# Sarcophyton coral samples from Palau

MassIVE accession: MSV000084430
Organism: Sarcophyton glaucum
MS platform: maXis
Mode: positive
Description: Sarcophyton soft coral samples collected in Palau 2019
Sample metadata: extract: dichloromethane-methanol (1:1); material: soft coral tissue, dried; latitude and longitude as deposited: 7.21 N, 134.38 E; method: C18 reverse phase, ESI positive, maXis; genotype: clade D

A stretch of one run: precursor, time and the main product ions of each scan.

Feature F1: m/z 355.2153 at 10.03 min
mz 107.0611 intensity 62, mz 137.1058 intensity 25, mz 161.0749 intensity 30, mz 181.0268 intensity 28, mz 187.0178 intensity 30, mz 223.0068 intensity 24, mz 223.0775 intensity 24, mz 237.0997 intensity 33, mz 310.3345 intensity 36, mz 355.2167 intensity 1000

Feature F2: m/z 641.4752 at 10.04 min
mz 264.2550 intensity 153, mz 383.2104 intensity 62, mz 385.2281 intensity 66, mz 502.4962 intensity 214, mz 520.5057 intensity 206, mz 581.4525 intensity 164, mz 582.4561 intensity 67, mz 583.4667 intensity 84, mz 639.4590 intensity 415, mz 641.4744 intensity 1000

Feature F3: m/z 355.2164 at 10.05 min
mz 295.1363 intensity 43, mz 310.3379 intensity 47, mz 353.1622 intensity 56, mz 355.2150 intensity 1000

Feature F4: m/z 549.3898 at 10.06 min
mz 105.0437 intensity 93, mz 139.0495 intensity 84, mz 145.0786 intensity 69, mz 163.0559 intensity 163, mz 177.0717 intensity 91, mz 182.0791 intensity 84, mz 291.1820 intensity 116, mz 296.3195 intensity 118, mz 547.4260 intensity 147, mz 549.3902 intensity 1000

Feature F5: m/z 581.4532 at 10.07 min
mz 107.0593 intensity 154, mz 133.0774 intensity 92, mz 159.0955 intensity 123, mz 211.1313 intensity 113, mz 267.1977 intensity 273, mz 284.2252 intensity 118, mz 285.2097 intensity 100, mz 325.2040 intensity 998, mz 326.2070 intensity 248, mz 581.4524 intensity 1000

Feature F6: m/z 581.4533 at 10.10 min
mz 107.0593 intensity 153, mz 133.0779 intensity 51, mz 159.0958 intensity 76, mz 173.1127 intensity 51, mz 211.1318 intensity 50, mz 267.1980 intensity 106, mz 285.2101 intensity 48, mz 325.2041 intensity 1000, mz 326.2072 intensity 231, mz 581.4525 intensity 583

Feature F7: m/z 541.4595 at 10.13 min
mz 107.0588 intensity 426, mz 119.0608 intensity 403, mz 145.0791 intensity 472, mz 147.0954 intensity 760, mz 157.0800 intensity 402, mz 159.0960 intensity 867, mz 173.1128 intensity 511, mz 211.1309 intensity 621, mz 267.1978 intensity 1000, mz 285.2090 intensity 545

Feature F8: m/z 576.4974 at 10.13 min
mz 107.0592 intensity 219, mz 133.0772 intensity 92, mz 145.0790 intensity 86, mz 147.0953 intensity 101, mz 159.0958 intensity 112, mz 173.1126 intensity 93, mz 211.1317 intensity 84, mz 267.1983 intensity 155, mz 285.2087 intensity 77, mz 325.2034 intensity 1000

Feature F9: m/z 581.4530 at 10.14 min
mz 107.0594 intensity 177, mz 133.0776 intensity 47, mz 159.0958 intensity 63, mz 173.1125 intensity 43, mz 267.1976 intensity 58, mz 325.2038 intensity 1000, mz 326.2066 intensity 219, mz 579.4379 intensity 116, mz 581.4526 intensity 582

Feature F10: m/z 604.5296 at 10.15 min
mz 147.0945 intensity 610, mz 159.0963 intensity 266, mz 161.1110 intensity 364, mz 267.1977 intensity 389, mz 285.2085 intensity 331, mz 315.1843 intensity 453, mz 347.2122 intensity 1000, mz 601.4227 intensity 425, mz 601.4751 intensity 236, mz 602.4248 intensity 298

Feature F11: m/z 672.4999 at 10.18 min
mz 352.2530 intensity 191, mz 353.2563 intensity 59, mz 416.2533 intensity 1000, mz 417.2567 intensity 267, mz 418.2533 intensity 65, mz 672.4973 intensity 80

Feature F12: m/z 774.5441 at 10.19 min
mz 120.9418 intensity 228, mz 163.9881 intensity 651, mz 276.2563 intensity 594, mz 277.2611 intensity 302, mz 307.2876 intensity 224, mz 633.5201 intensity 373, mz 731.5027 intensity 1000, mz 732.5029 intensity 575, mz 772.5747 intensity 239, mz 774.5456 intensity 1000

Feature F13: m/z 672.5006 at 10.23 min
mz 352.2527 intensity 276, mz 353.2559 intensity 72, mz 416.2529 intensity 1000, mz 417.2567 intensity 277, mz 418.2550 intensity 79, mz 608.5001 intensity 115, mz 609.5040 intensity 50, mz 672.5004 intensity 457

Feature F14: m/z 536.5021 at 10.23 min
mz 250.2389 intensity 82, mz 262.2398 intensity 1000, mz 263.2431 intensity 214, mz 280.2518 intensity 183

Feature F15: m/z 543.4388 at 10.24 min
mz 149.0744 intensity 207, mz 165.0709 intensity 1000, mz 177.0713 intensity 122, mz 191.0891 intensity 217, mz 203.0902 intensity 196, mz 203.1268 intensity 101, mz 205.1047 intensity 193, mz 231.1239 intensity 201, mz 259.1548 intensity 98, mz 287.1875 intensity 194

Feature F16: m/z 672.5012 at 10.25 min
mz 352.2527 intensity 349, mz 353.2560 intensity 88, mz 416.2532 intensity 1000, mz 417.2561 intensity 279, mz 418.2523 intensity 63, mz 608.5019 intensity 133, mz 609.5026 intensity 56, mz 672.5001 intensity 483

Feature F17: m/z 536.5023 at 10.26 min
mz 250.2393 intensity 80, mz 262.2396 intensity 1000, mz 263.2431 intensity 184, mz 280.2501 intensity 170, mz 282.2676 intensity 47

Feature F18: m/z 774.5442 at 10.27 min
mz 120.9418 intensity 220, mz 163.9881 intensity 610, mz 307.2888 intensity 168, mz 463.2188 intensity 232, mz 633.5223 intensity 360, mz 634.5261 intensity 197, mz 731.5026 intensity 1000, mz 732.5024 intensity 429, mz 733.5041 intensity 108, mz 774.5456 intensity 862

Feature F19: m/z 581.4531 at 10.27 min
mz 323.1870 intensity 157, mz 325.2039 intensity 236, mz 326.2063 intensity 47, mz 327.2204 intensity 74, mz 578.4254 intensity 353, mz 579.4367 intensity 1000, mz 581.4516 intensity 786

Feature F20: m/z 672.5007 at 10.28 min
mz 218.1349 intensity 61, mz 284.1873 intensity 37, mz 352.2527 intensity 439, mz 353.2563 intensity 96, mz 416.2536 intensity 732, mz 417.2566 intensity 201, mz 418.2520 intensity 42, mz 608.5016 intensity 272, mz 609.5043 intensity 124, mz 672.5005 intensity 1000

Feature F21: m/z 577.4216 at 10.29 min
mz 159.0967 intensity 14, mz 196.0765 intensity 15, mz 321.1726 intensity 128, mz 322.1778 intensity 36, mz 323.1914 intensity 52, mz 325.2026 intensity 51, mz 339.1822 intensity 18, mz 575.4355 intensity 16, mz 575.4581 intensity 17, mz 577.4218 intensity 1000

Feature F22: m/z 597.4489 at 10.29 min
mz 309.2073 intensity 313, mz 310.2122 intensity 132, mz 339.1851 intensity 127, mz 339.2194 intensity 91, mz 341.1982 intensity 386, mz 343.2144 intensity 108, mz 579.4353 intensity 230, mz 580.4362 intensity 78, mz 595.4411 intensity 625, mz 597.4504 intensity 1000

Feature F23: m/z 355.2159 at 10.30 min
mz 95.0583 intensity 32, mz 179.0859 intensity 30, mz 353.1636 intensity 33, mz 353.1956 intensity 56, mz 355.2174 intensity 1000

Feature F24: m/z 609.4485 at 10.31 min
mz 309.2078 intensity 14, mz 341.1981 intensity 37, mz 353.2003 intensity 209, mz 354.2041 intensity 50, mz 355.2115 intensity 14, mz 607.4437 intensity 12, mz 609.4478 intensity 1000

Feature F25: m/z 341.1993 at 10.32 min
mz 105.0429 intensity 56, mz 109.0396 intensity 55, mz 109.0728 intensity 75, mz 111.0546 intensity 48, mz 121.0796 intensity 46, mz 135.0912 intensity 72, mz 173.1144 intensity 51, mz 241.1232 intensity 49, mz 339.1813 intensity 148, mz 341.1981 intensity 1000

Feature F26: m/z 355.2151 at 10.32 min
mz 181.0800 intensity 57, mz 352.3627 intensity 39, mz 353.1583 intensity 39, mz 355.2148 intensity 1000

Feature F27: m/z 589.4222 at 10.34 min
mz 147.0954 intensity 16, mz 314.1840 intensity 11, mz 329.2355 intensity 9, mz 330.2444 intensity 13, mz 337.1703 intensity 15, mz 586.4850 intensity 107, mz 587.4598 intensity 53, mz 587.4948 intensity 49, mz 587.5476 intensity 55, mz 589.4220 intensity 1000

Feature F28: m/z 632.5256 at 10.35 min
mz 105.0438 intensity 232, mz 225.1479 intensity 709, mz 253.1818 intensity 463, mz 281.1801 intensity 239, mz 299.1883 intensity 258, mz 327.2195 intensity 411, mz 629.3690 intensity 242, mz 629.4722 intensity 1000, mz 630.4785 intensity 430, mz 632.5223 intensity 657

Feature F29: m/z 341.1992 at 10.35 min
mz 107.0621 intensity 48, mz 111.0513 intensity 45, mz 159.0952 intensity 39, mz 173.1102 intensity 43, mz 339.1830 intensity 169, mz 341.2003 intensity 1000

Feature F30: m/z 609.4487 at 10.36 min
mz 353.2002 intensity 210, mz 354.2039 intensity 51, mz 609.4485 intensity 1000

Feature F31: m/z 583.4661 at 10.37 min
mz 325.2036 intensity 176, mz 326.2068 intensity 39, mz 327.2193 intensity 128, mz 580.4411 intensity 56, mz 581.4521 intensity 811, mz 583.4666 intensity 1000

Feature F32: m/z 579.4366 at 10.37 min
mz 321.1715 intensity 223, mz 322.1773 intensity 73, mz 323.1897 intensity 367, mz 324.1966 intensity 64, mz 325.2038 intensity 902, mz 326.2090 intensity 164, mz 327.2205 intensity 287, mz 576.4615 intensity 105, mz 577.4214 intensity 634, mz 579.4368 intensity 1000

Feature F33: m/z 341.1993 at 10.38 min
mz 149.0722 intensity 62, mz 161.0747 intensity 49, mz 175.0912 intensity 56, mz 209.0596 intensity 72, mz 213.1260 intensity 46, mz 279.1135 intensity 52, mz 281.1321 intensity 50, mz 339.1852 intensity 196, mz 339.3378 intensity 69, mz 341.1992 intensity 1000

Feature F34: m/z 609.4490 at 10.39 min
mz 133.0773 intensity 11, mz 353.2007 intensity 245, mz 354.2038 intensity 61, mz 355.2103 intensity 13, mz 549.4258 intensity 31, mz 550.4274 intensity 15, mz 607.4615 intensity 14, mz 609.4487 intensity 1000

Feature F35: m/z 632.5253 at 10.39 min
mz 119.0641 intensity 81, mz 121.0771 intensity 97, mz 161.1122 intensity 89, mz 225.1494 intensity 91, mz 253.1833 intensity 104, mz 271.1966 intensity 87, mz 327.2205 intensity 1000, mz 328.2230 intensity 202, mz 629.4745 intensity 694, mz 630.4743 intensity 455

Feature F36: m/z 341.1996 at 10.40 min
mz 81.0394 intensity 89, mz 91.0257 intensity 49, mz 107.0595 intensity 57, mz 145.0835 intensity 50, mz 165.0701 intensity 48, mz 171.1035 intensity 42, mz 209.0643 intensity 40, mz 283.1967 intensity 45, mz 339.1798 intensity 130, mz 341.1977 intensity 1000

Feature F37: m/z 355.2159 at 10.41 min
mz 121.0805 intensity 28, mz 223.0837 intensity 31, mz 295.1449 intensity 42, mz 310.3369 intensity 51, mz 353.1417 intensity 27, mz 353.1810 intensity 49, mz 355.2151 intensity 1000

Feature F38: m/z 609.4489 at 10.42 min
mz 133.0780 intensity 20, mz 145.0791 intensity 30, mz 159.0958 intensity 30, mz 183.0969 intensity 16, mz 197.1149 intensity 22, mz 225.1474 intensity 36, mz 253.1818 intensity 30, mz 353.2006 intensity 300, mz 354.2033 intensity 74, mz 609.4483 intensity 1000

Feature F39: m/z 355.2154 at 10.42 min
mz 129.0352 intensity 42, mz 187.0138 intensity 45, mz 310.3315 intensity 45, mz 353.1597 intensity 106, mz 353.2000 intensity 50, mz 353.3546 intensity 44, mz 355.2151 intensity 1000

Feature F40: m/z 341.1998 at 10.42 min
mz 95.0221 intensity 43, mz 107.0596 intensity 42, mz 159.0966 intensity 64, mz 173.1129 intensity 56, mz 175.0919 intensity 44, mz 217.1014 intensity 42, mz 339.1847 intensity 135, mz 341.2001 intensity 1000

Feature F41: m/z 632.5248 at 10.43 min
mz 135.0947 intensity 217, mz 157.0797 intensity 236, mz 225.1479 intensity 214, mz 253.1826 intensity 290, mz 474.3090 intensity 526, mz 530.3739 intensity 410, mz 586.4293 intensity 283, mz 587.4450 intensity 222, mz 629.5092 intensity 1000, mz 630.5046 intensity 439

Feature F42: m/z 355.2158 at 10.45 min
mz 145.0793 intensity 46, mz 163.0540 intensity 39, mz 310.0814 intensity 38, mz 353.1597 intensity 65, mz 355.2138 intensity 1000

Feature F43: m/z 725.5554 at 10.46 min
mz 104.0803 intensity 62, mz 132.0779 intensity 31, mz 347.2102 intensity 20, mz 469.3101 intensity 357, mz 470.3137 intensity 97, mz 471.3156 intensity 19, mz 593.5125 intensity 18, mz 722.5591 intensity 245, mz 723.5626 intensity 135, mz 725.5557 intensity 1000

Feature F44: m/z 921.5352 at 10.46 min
mz 583.2098 intensity 98, mz 625.2238 intensity 469, mz 626.2272 intensity 148, mz 627.2203 intensity 169, mz 642.2263 intensity 191, mz 643.2334 intensity 1000, mz 644.2348 intensity 442, mz 645.2321 intensity 429, mz 646.2374 intensity 129, mz 921.5359 intensity 371

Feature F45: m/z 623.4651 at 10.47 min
mz 367.2158 intensity 136, mz 369.2296 intensity 59, mz 455.9816 intensity 53, mz 477.9832 intensity 69, mz 540.0045 intensity 180, mz 563.4406 intensity 121, mz 564.4411 intensity 60, mz 620.5286 intensity 143, mz 621.4525 intensity 82, mz 623.4649 intensity 1000

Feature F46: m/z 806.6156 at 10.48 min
mz 184.0542 intensity 13, mz 803.6215 intensity 13, mz 804.6243 intensity 6, mz 806.6155 intensity 1000

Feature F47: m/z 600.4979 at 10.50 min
mz 133.0782 intensity 211, mz 145.0782 intensity 150, mz 147.0947 intensity 210, mz 163.0548 intensity 1000, mz 177.0718 intensity 763, mz 191.0885 intensity 188, mz 225.1486 intensity 169, mz 253.1805 intensity 401, mz 281.1775 intensity 546, mz 299.1893 intensity 583

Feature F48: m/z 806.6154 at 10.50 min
mz 184.0541 intensity 8, mz 803.6198 intensity 15, mz 804.6266 intensity 9, mz 806.6157 intensity 1000

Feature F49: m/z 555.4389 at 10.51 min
mz 107.0587 intensity 263, mz 145.0784 intensity 344, mz 147.0948 intensity 374, mz 159.0962 intensity 323, mz 163.0551 intensity 1000, mz 177.0709 intensity 622, mz 197.1147 intensity 321, mz 253.1812 intensity 398, mz 281.1784 intensity 355, mz 299.1891 intensity 402

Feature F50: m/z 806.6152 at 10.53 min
mz 184.0542 intensity 13, mz 482.3279 intensity 8, mz 496.3186 intensity 6, mz 614.5522 intensity 8, mz 738.5716 intensity 52, mz 739.5709 intensity 24, mz 740.5760 intensity 9, mz 803.6289 intensity 19, mz 804.6278 intensity 10, mz 806.6155 intensity 1000

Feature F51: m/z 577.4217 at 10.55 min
mz 105.0438 intensity 7, mz 159.0963 intensity 6, mz 276.2184 intensity 12, mz 294.2312 intensity 16, mz 321.1707 intensity 12, mz 323.1904 intensity 8, mz 325.2038 intensity 64, mz 575.4064 intensity 14, mz 575.4609 intensity 13, mz 577.4219 intensity 1000

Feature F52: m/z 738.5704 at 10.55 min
mz 358.2998 intensity 184, mz 359.3026 intensity 55, mz 482.3240 intensity 227, mz 483.3263 intensity 74, mz 614.5471 intensity 316, mz 615.5491 intensity 127, mz 616.5541 intensity 32, mz 663.5285 intensity 36, mz 664.5330 intensity 49, mz 738.5696 intensity 1000

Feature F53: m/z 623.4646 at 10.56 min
mz 363.2791 intensity 67, mz 364.2824 intensity 68, mz 367.2168 intensity 275, mz 368.2191 intensity 88, mz 477.9854 intensity 75, mz 540.0026 intensity 245, mz 558.0125 intensity 74, mz 620.5301 intensity 253, mz 621.4458 intensity 68, mz 623.4636 intensity 1000

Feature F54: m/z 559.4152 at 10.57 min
mz 95.0567 intensity 66, mz 119.0610 intensity 71, mz 133.0786 intensity 65, mz 159.0960 intensity 66, mz 301.2024 intensity 99, mz 302.2761 intensity 58, mz 303.1816 intensity 1000, mz 304.1858 intensity 208, mz 307.1943 intensity 53, mz 557.4484 intensity 278

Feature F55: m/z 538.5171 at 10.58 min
mz 252.2549 intensity 124, mz 264.2553 intensity 1000, mz 265.2585 intensity 195, mz 282.2671 intensity 185

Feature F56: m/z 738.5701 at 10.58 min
mz 358.2999 intensity 225, mz 359.3062 intensity 44, mz 482.3245 intensity 237, mz 483.3240 intensity 63, mz 614.5466 intensity 364, mz 615.5519 intensity 203, mz 663.5249 intensity 71, mz 664.5331 intensity 75, mz 735.5224 intensity 41, mz 738.5708 intensity 1000

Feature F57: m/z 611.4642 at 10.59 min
mz 325.2012 intensity 28, mz 353.2052 intensity 13, mz 355.2161 intensity 197, mz 356.2192 intensity 64, mz 357.2313 intensity 53, mz 358.2373 intensity 11, mz 608.6743 intensity 32, mz 609.4823 intensity 90, mz 609.6715 intensity 14, mz 611.4637 intensity 1000

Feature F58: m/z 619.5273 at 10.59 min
mz 363.2796 intensity 383, mz 364.2816 intensity 126, mz 367.2159 intensity 110, mz 477.9874 intensity 94, mz 540.0052 intensity 259, mz 558.0127 intensity 77, mz 560.5014 intensity 119, mz 616.4709 intensity 60, mz 617.4792 intensity 99, mz 619.5270 intensity 1000

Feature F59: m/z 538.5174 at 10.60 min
mz 252.2553 intensity 85, mz 264.2553 intensity 1000, mz 265.2595 intensity 225, mz 282.2667 intensity 176, mz 283.2697 intensity 46

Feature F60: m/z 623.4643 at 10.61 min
mz 353.1991 intensity 42, mz 364.2844 intensity 46, mz 367.2178 intensity 74, mz 371.2476 intensity 46, mz 477.9855 intensity 45, mz 540.0023 intensity 145, mz 558.0154 intensity 41, mz 620.5288 intensity 151, mz 621.4466 intensity 66, mz 623.4635 intensity 1000

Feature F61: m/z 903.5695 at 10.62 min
mz 537.2488 intensity 192, mz 538.2560 intensity 333, mz 565.2443 intensity 396, mz 566.2483 intensity 161, mz 607.2540 intensity 241, mz 625.2647 intensity 1000, mz 626.2676 intensity 414, mz 885.5556 intensity 289, mz 886.5611 intensity 184, mz 903.5679 intensity 854

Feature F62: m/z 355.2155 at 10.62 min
mz 148.0636 intensity 29, mz 163.0533 intensity 27, mz 353.1615 intensity 30, mz 353.1890 intensity 48, mz 355.2153 intensity 1000

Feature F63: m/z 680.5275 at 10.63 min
mz 325.2040 intensity 52, mz 360.2802 intensity 187, mz 361.2822 intensity 45, mz 399.2443 intensity 133, mz 424.2792 intensity 312, mz 425.2809 intensity 69, mz 609.4802 intensity 42, mz 616.5260 intensity 338, mz 617.5281 intensity 135, mz 680.5264 intensity 1000

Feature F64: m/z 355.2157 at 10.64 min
mz 295.1366 intensity 52, mz 353.1654 intensity 60, mz 355.2156 intensity 1000

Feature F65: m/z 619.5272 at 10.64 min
mz 363.2781 intensity 373, mz 367.2182 intensity 98, mz 393.9613 intensity 91, mz 455.9830 intensity 114, mz 477.9819 intensity 183, mz 540.0037 intensity 419, mz 558.0150 intensity 97, mz 616.4936 intensity 83, mz 617.5073 intensity 210, mz 619.5272 intensity 1000

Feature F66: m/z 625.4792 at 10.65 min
mz 367.2194 intensity 65, mz 369.2315 intensity 461, mz 370.2367 intensity 75, mz 477.9844 intensity 60, mz 540.0031 intensity 165, mz 565.4565 intensity 96, mz 622.0292 intensity 1000, mz 623.0311 intensity 282, mz 623.4644 intensity 372, mz 625.4786 intensity 756

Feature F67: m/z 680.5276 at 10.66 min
mz 325.2035 intensity 128, mz 360.2796 intensity 192, mz 424.2796 intensity 366, mz 425.2841 intensity 132, mz 609.4850 intensity 148, mz 610.4893 intensity 76, mz 616.5280 intensity 330, mz 617.5326 intensity 127, mz 677.4480 intensity 84, mz 680.5275 intensity 1000

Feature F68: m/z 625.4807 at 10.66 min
mz 99.0173 intensity 42, mz 367.2155 intensity 57, mz 369.2321 intensity 517, mz 370.2363 intensity 135, mz 540.0060 intensity 107, mz 565.4576 intensity 82, mz 622.0290 intensity 823, mz 623.0311 intensity 191, mz 623.4655 intensity 295, mz 625.4807 intensity 1000

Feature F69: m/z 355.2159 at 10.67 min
mz 95.0603 intensity 75, mz 123.0577 intensity 36, mz 159.0989 intensity 40, mz 187.0157 intensity 42, mz 209.0653 intensity 38, mz 230.1258 intensity 48, mz 295.1375 intensity 36, mz 353.2131 intensity 39, mz 355.2151 intensity 1000

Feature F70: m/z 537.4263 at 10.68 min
mz 149.1102 intensity 26, mz 161.1163 intensity 31, mz 264.2549 intensity 381, mz 265.2628 intensity 63, mz 279.1746 intensity 39, mz 280.2534 intensity 45, mz 282.2675 intensity 127, mz 535.3054 intensity 26, mz 535.4131 intensity 58, mz 537.4248 intensity 1000

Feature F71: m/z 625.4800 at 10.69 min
mz 309.2090 intensity 44, mz 369.2317 intensity 493, mz 370.2346 intensity 127, mz 540.0045 intensity 49, mz 565.4568 intensity 91, mz 566.4594 intensity 36, mz 622.0274 intensity 319, mz 623.0307 intensity 72, mz 623.4620 intensity 81, mz 625.4799 intensity 1000

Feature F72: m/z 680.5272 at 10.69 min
mz 360.2781 intensity 128, mz 424.2814 intensity 360, mz 425.2827 intensity 100, mz 616.5267 intensity 287, mz 617.5300 intensity 156, mz 677.4539 intensity 145, mz 677.5334 intensity 101, mz 678.4565 intensity 55, mz 678.5378 intensity 64, mz 680.5276 intensity 1000

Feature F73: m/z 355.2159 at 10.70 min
mz 285.1358 intensity 38, mz 353.1498 intensity 107, mz 353.2647 intensity 43, mz 355.2156 intensity 1000

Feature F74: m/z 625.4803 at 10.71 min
mz 369.2327 intensity 224, mz 370.2334 intensity 48, mz 540.0039 intensity 32, mz 565.4577 intensity 139, mz 566.4565 intensity 53, mz 567.4667 intensity 26, mz 622.0275 intensity 298, mz 623.0314 intensity 65, mz 623.4625 intensity 58, mz 625.4798 intensity 1000

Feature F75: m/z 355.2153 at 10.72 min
mz 353.1371 intensity 50, mz 353.1654 intensity 92, mz 355.2148 intensity 1000

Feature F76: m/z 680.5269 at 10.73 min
mz 360.2793 intensity 153, mz 424.2785 intensity 357, mz 425.2834 intensity 100, mz 609.4905 intensity 68, mz 613.5378 intensity 74, mz 616.5262 intensity 256, mz 617.5284 intensity 134, mz 677.5381 intensity 201, mz 678.5331 intensity 94, mz 680.5264 intensity 1000

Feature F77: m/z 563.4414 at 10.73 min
mz 121.0760 intensity 60, mz 149.1096 intensity 62, mz 282.2685 intensity 65, mz 307.1961 intensity 61, mz 332.2835 intensity 55, mz 560.4794 intensity 49, mz 560.5266 intensity 71, mz 561.3665 intensity 74, mz 561.4265 intensity 213, mz 563.4427 intensity 1000

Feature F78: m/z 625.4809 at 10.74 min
mz 367.2192 intensity 49, mz 369.2341 intensity 99, mz 540.0016 intensity 120, mz 563.4401 intensity 51, mz 565.4564 intensity 161, mz 566.4612 intensity 73, mz 622.0286 intensity 649, mz 623.0303 intensity 177, mz 623.4666 intensity 173, mz 625.4804 intensity 1000

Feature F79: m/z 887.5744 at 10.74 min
mz 531.2366 intensity 122, mz 559.2339 intensity 98, mz 591.2587 intensity 1000, mz 592.2633 intensity 405, mz 608.2629 intensity 156, mz 609.2703 intensity 500, mz 610.2737 intensity 167, mz 869.5642 intensity 129, mz 870.5682 intensity 94, mz 887.5724 intensity 298

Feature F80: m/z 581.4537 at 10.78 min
mz 325.2047 intensity 690, mz 326.2074 intensity 158, mz 327.2193 intensity 42, mz 546.5159 intensity 39, mz 564.5316 intensity 50, mz 579.4368 intensity 44, mz 581.4532 intensity 1000

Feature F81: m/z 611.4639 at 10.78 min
mz 325.2020 intensity 11, mz 341.1998 intensity 16, mz 355.2161 intensity 250, mz 356.2197 intensity 60, mz 357.2273 intensity 21, mz 608.4806 intensity 12, mz 608.6675 intensity 19, mz 609.4832 intensity 46, mz 609.6761 intensity 14, mz 611.4635 intensity 1000

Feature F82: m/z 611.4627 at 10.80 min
mz 325.2060 intensity 12, mz 327.2179 intensity 13, mz 355.2159 intensity 295, mz 356.2189 intensity 64, mz 608.4717 intensity 12, mz 609.4893 intensity 27, mz 611.4617 intensity 1000

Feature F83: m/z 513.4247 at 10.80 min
mz 256.2478 intensity 118, mz 257.2606 intensity 14, mz 274.2558 intensity 23, mz 283.2481 intensity 70, mz 291.1501 intensity 16, mz 293.1967 intensity 16, mz 356.3784 intensity 97, mz 511.2083 intensity 14, mz 511.4005 intensity 17, mz 513.4244 intensity 1000

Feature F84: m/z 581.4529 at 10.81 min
mz 266.2715 intensity 315, mz 282.2685 intensity 245, mz 284.2829 intensity 311, mz 325.2040 intensity 429, mz 546.5204 intensity 474, mz 564.5312 intensity 803, mz 565.5369 intensity 254, mz 566.5453 intensity 293, mz 579.4324 intensity 213, mz 581.4506 intensity 1000

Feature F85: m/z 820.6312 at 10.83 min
mz 184.0546 intensity 8, mz 753.5616 intensity 6, mz 759.5308 intensity 11, mz 817.5950 intensity 13, mz 818.6149 intensity 10, mz 820.6296 intensity 1000

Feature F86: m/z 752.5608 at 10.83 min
mz 119.0601 intensity 60, mz 203.1606 intensity 131, mz 294.3040 intensity 75, mz 307.2881 intensity 132, mz 361.2653 intensity 1000, mz 362.2686 intensity 273, mz 392.2866 intensity 303, mz 393.2900 intensity 73, mz 611.5347 intensity 91, mz 749.5815 intensity 67

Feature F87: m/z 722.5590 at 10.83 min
mz 104.0807 intensity 236, mz 105.0844 intensity 23, mz 132.0783 intensity 60, mz 317.1608 intensity 26, mz 369.3514 intensity 18, mz 675.4574 intensity 16, mz 685.4337 intensity 27, mz 719.5574 intensity 59, mz 720.5519 intensity 39, mz 722.5574 intensity 1000

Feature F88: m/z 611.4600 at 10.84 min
mz 295.1422 intensity 63, mz 325.2049 intensity 132, mz 355.2131 intensity 231, mz 608.4776 intensity 163, mz 608.5540 intensity 80, mz 608.6691 intensity 151, mz 609.3406 intensity 83, mz 609.4805 intensity 463, mz 609.6760 intensity 120, mz 611.4623 intensity 1000

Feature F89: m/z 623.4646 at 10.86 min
mz 307.1923 intensity 77, mz 309.2092 intensity 70, mz 367.2187 intensity 24, mz 371.2477 intensity 67, mz 540.0022 intensity 71, mz 563.4415 intensity 425, mz 564.4467 intensity 203, mz 565.4542 intensity 67, mz 567.4726 intensity 28, mz 623.4643 intensity 1000

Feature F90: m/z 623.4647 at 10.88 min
mz 309.2082 intensity 843, mz 310.2114 intensity 197, mz 477.9851 intensity 113, mz 540.0017 intensity 294, mz 558.0139 intensity 97, mz 563.4411 intensity 388, mz 564.4487 intensity 152, mz 565.4596 intensity 327, mz 566.4567 intensity 94, mz 623.4649 intensity 1000

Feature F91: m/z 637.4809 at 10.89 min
mz 84.9993 intensity 26, mz 99.0171 intensity 18, mz 177.1425 intensity 14, mz 195.1568 intensity 14, mz 295.1825 intensity 15, mz 297.1934 intensity 36, mz 353.2000 intensity 163, mz 354.2051 intensity 31, mz 635.5219 intensity 15, mz 637.4794 intensity 1000

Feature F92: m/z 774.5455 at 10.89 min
mz 120.9415 intensity 314, mz 163.9879 intensity 710, mz 307.2896 intensity 186, mz 463.2157 intensity 233, mz 633.5221 intensity 434, mz 634.5229 intensity 172, mz 731.5015 intensity 996, mz 732.5033 intensity 459, mz 772.5773 intensity 822, mz 774.5444 intensity 1000

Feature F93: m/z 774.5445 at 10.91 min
mz 120.9418 intensity 333, mz 163.9883 intensity 607, mz 307.2889 intensity 150, mz 463.2157 intensity 264, mz 633.5223 intensity 404, mz 634.5255 intensity 158, mz 731.5019 intensity 1000, mz 732.5069 intensity 579, mz 772.5757 intensity 693, mz 774.5421 intensity 867

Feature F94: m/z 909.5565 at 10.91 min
mz 537.2251 intensity 269, mz 538.2288 intensity 94, mz 555.2373 intensity 195, mz 581.2137 intensity 145, mz 587.2631 intensity 167, mz 613.2437 intensity 202, mz 614.2410 intensity 81, mz 631.2537 intensity 1000, mz 632.2561 intensity 464, mz 909.5540 intensity 908

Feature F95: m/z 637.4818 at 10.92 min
mz 84.9997 intensity 260, mz 99.0153 intensity 91, mz 144.0797 intensity 121, mz 177.1433 intensity 108, mz 195.1574 intensity 89, mz 297.1970 intensity 189, mz 353.2011 intensity 192, mz 635.4549 intensity 103, mz 635.5098 intensity 169, mz 637.4800 intensity 1000

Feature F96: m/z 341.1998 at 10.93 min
mz 121.0355 intensity 40, mz 123.0583 intensity 49, mz 149.0766 intensity 48, mz 163.1261 intensity 44, mz 209.0618 intensity 95, mz 281.0989 intensity 46, mz 339.1364 intensity 40, mz 339.1857 intensity 261, mz 341.1996 intensity 1000

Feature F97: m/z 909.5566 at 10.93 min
mz 537.2264 intensity 234, mz 555.2368 intensity 199, mz 581.2166 intensity 145, mz 587.2606 intensity 147, mz 613.2430 intensity 172, mz 614.2440 intensity 87, mz 631.2534 intensity 1000, mz 632.2551 intensity 452, mz 633.2576 intensity 104, mz 909.5553 intensity 862

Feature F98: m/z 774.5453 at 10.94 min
mz 120.9415 intensity 208, mz 163.9876 intensity 555, mz 307.2881 intensity 191, mz 463.2190 intensity 241, mz 633.5215 intensity 471, mz 634.5231 intensity 212, mz 731.5027 intensity 939, mz 732.5031 intensity 458, mz 772.5710 intensity 569, mz 774.5444 intensity 1000

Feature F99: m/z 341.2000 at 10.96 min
mz 133.0810 intensity 40, mz 163.0890 intensity 65, mz 283.2004 intensity 43, mz 339.1792 intensity 106, mz 341.1992 intensity 1000

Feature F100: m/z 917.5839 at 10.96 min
mz 552.2686 intensity 126, mz 579.2613 intensity 303, mz 580.2624 intensity 160, mz 607.2539 intensity 265, mz 639.2815 intensity 683, mz 640.2866 intensity 319, mz 885.5569 intensity 501, mz 886.5593 intensity 346, mz 887.5668 intensity 132, mz 917.5834 intensity 1000
